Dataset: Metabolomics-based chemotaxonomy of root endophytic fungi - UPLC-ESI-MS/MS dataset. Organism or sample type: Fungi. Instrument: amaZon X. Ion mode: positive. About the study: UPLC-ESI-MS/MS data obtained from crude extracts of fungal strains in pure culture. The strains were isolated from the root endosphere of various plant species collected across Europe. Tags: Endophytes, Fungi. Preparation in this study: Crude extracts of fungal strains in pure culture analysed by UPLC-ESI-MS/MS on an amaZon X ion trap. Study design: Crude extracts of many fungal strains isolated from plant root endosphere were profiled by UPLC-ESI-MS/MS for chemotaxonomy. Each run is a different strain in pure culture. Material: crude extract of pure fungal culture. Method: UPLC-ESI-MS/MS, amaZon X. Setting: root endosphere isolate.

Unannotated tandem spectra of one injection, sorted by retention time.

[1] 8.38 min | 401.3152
strong (>30%): 267.0193 285.0352 383.0471
medium (5-30%): 223.0886 239.0970 241.0233 249.0724 255.0942 297.1053 315.0517 353.0512 365.0739 371.0776 384.0305

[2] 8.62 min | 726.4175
strong (>30%): 294.0445 312.1557 322.0696 424.9987 426.1225 660.2234 661.3205 677.2397 678.3665 689.3867 706.2652 707.3358 708.4387 709.3427

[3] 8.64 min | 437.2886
strong (>30%): 302.9608
medium (5-30%): 252.9870 303.9549 389.9485 406.0345 416.9339 417.1595 418.0376 419.0956 420.0368
weak (<5%): 258.9531 365.0292 392.0012 399.9343

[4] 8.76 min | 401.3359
strong (>30%): 285.0446 371.1005 383.0653
medium (5-30%): 241.0565 243.0860 259.0751 267.0457 286.0643 297.1097 315.0624 347.0741 353.0786 365.0818 384.0428

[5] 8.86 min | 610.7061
strong (>30%): 592.3010 593.2757
medium (5-30%): 256.0262 314.0702 395.0559 407.0569 413.0284 425.0736 463.1172 481.1526 524.1379 542.1651
weak (<5%): 315.0576 453.1305

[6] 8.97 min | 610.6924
strong (>30%): 590.3049 592.2637 593.2725
medium (5-30%): 312.0789 314.1318 395.0978 407.0988 425.1152 463.1617 481.1478 524.1839 540.1986 542.1970 591.3120

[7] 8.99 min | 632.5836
strong (>30%): 519.1769 520.1442
medium (5-30%): 521.1484 522.1617
weak (<5%): 205.0283 265.0270 318.9778 337.0115 451.0785 453.1194 473.1776 501.0819 502.1611 503.1454

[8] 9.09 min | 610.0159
strong (>30%): 312.0450 590.2444 591.2679 592.2782
medium (5-30%): 314.0800 405.0269 407.0779 423.0327 425.0746 479.1485 524.1675 540.1633 542.1598 593.2418

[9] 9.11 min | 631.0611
strong (>30%): 519.1583 520.1662 521.1374
weak (<5%): 265.1145 318.9333 336.9524 406.0496 450.9588 452.1153 453.0807 501.2403 503.0869 530.0552 612.3492

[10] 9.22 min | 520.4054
strong (>30%): 184.0011 502.1863 503.2006
medium (5-30%): 501.1533
weak (<5%): 185.0192 203.9825 365.0161 443.0932 472.1299 473.0809 474.0873 477.9940 484.0972 500.1858

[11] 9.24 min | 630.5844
strong (>30%): 415.0547 519.1442 521.1882 529.0811
medium (5-30%): 214.0273 427.1498 503.2466 520.1498 530.0763 610.3781 611.2671 612.2915 613.2061 614.2532

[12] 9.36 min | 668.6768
strong (>30%): 624.3008 625.3026 648.3412 650.2914
medium (5-30%): 606.2888 607.3477 649.3274 651.2446 666.4224
weak (<5%): 392.9766 555.2485 573.1161 622.2810 652.2445

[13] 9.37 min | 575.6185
strong (>30%): 429.1600 447.1459 530.2330 558.2284
medium (5-30%): 299.1023 316.1098 343.2037 428.1636 430.1998 448.1448 531.2432 559.2289
weak (<5%): 532.2974 557.2008

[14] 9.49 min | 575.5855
strong (>30%): 297.0219 447.1640 530.2836 531.3124 555.2865 558.3244 559.2754
medium (5-30%): 279.1356 428.1794 429.1205 448.1528 529.1914 556.1951 557.1852

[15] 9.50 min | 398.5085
strong (>30%): 338.1794 380.1950
medium (5-30%): 296.2047 339.2383 381.1601
weak (<5%): 254.0869 254.9462 270.9981 297.1819 320.1990 350.2245 368.1507 378.0779 379.1697

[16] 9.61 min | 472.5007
strong (>30%): 454.1229 455.1324
medium (5-30%): 316.0088
weak (<5%): 235.9773 273.9361 317.0803 342.0291 358.1150

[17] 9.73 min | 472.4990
strong (>30%): 454.1406 455.1225
medium (5-30%): 315.9954
weak (<5%): 235.9768 247.9300 274.0321 316.9825 341.9902 358.0201 359.0718 440.1607

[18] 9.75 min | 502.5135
strong (>30%): 205.9597
medium (5-30%): 206.9768 482.1840
weak (<5%): 162.9785 173.8801 191.9801 372.8737 373.0408 429.8960 454.1785 455.2042 483.1109 485.0561 486.1290

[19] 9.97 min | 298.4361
strong (>30%): 125.0846 134.9904 224.9593 261.0843 269.0708 296.2210
medium (5-30%): 109.1086 144.9905 183.1156 233.0201 240.0210 252.1151 268.2982
weak (<5%): 201.1676

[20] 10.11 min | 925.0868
strong (>30%): 589.2623
medium (5-30%): 322.0164 393.0723 590.2910 607.3064 904.5435 905.5059
weak (<5%): 394.1259 465.1369 481.1289 841.6187 842.5753 875.5086 919.5601

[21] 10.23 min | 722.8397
strong (>30%): 705.4076
medium (5-30%): 291.1034 335.0489 617.2967 661.3111 706.3428
weak (<5%): 235.0365 279.0344 292.0583 299.1172 352.9684 361.0811 704.2003 704.6555

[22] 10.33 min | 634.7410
strong (>30%): 336.0160 521.1879 617.2796
medium (5-30%): 291.1192 307.9822 335.0554 337.0694 421.0119 449.1188 491.0938 529.2227 549.2093 616.7913 618.3019

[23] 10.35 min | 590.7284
strong (>30%): 573.2489
medium (5-30%): 291.0810 335.0305 447.0235 574.2924
weak (<5%): 177.0102 235.0113 255.0586 292.0266 359.0685 485.2058 486.2163 529.1353 572.2022

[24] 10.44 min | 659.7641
strong (>30%): 303.1484 642.3585
medium (5-30%): 214.0213 232.0285 283.0422 304.1375 359.1727 377.1814 400.1474 428.1473 495.2363 513.2280 641.3813 643.3378

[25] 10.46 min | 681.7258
strong (>30%): 535.2758 553.2740 636.3777 637.3758 664.3707
medium (5-30%): 405.0323 534.3073 536.2544 537.3011 554.3528 555.2983 638.3487 665.3577 666.4072

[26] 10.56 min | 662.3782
strong (>30%): 336.0404 449.1081 549.1980
medium (5-30%): 218.0486 337.0054 354.0743 450.0686 550.1983
weak (<5%): 219.0726 463.0741 477.0674 642.2671 643.3867 644.2858

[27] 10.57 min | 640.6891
strong (>30%): 196.0553 214.0246 527.2034
medium (5-30%): 197.0031 215.0683 313.9983 427.0778 528.1393 612.3093
weak (<5%): 186.0626 268.0481 428.0290 444.9466 613.4083

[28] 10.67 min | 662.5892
strong (>30%): 336.0049 449.0621 549.2031
medium (5-30%): 218.0113 337.0166 354.0504 550.2114 643.3137
weak (<5%): 218.9867 236.0114 338.0557 355.0093 450.0611 451.1176

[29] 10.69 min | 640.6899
strong (>30%): 196.0566 214.0253 427.0961 527.1780
medium (5-30%): 186.0547 197.0154 314.0130 427.9834 528.1384 612.3186
weak (<5%): 315.0001 398.9934 445.0244 613.3150

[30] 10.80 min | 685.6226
strong (>30%): 640.3239
medium (5-30%): 196.0750 214.0774 641.2787
weak (<5%): 197.0442 427.1144 445.0406 527.1587 528.2626 555.4000 612.2375 638.4395 666.3846
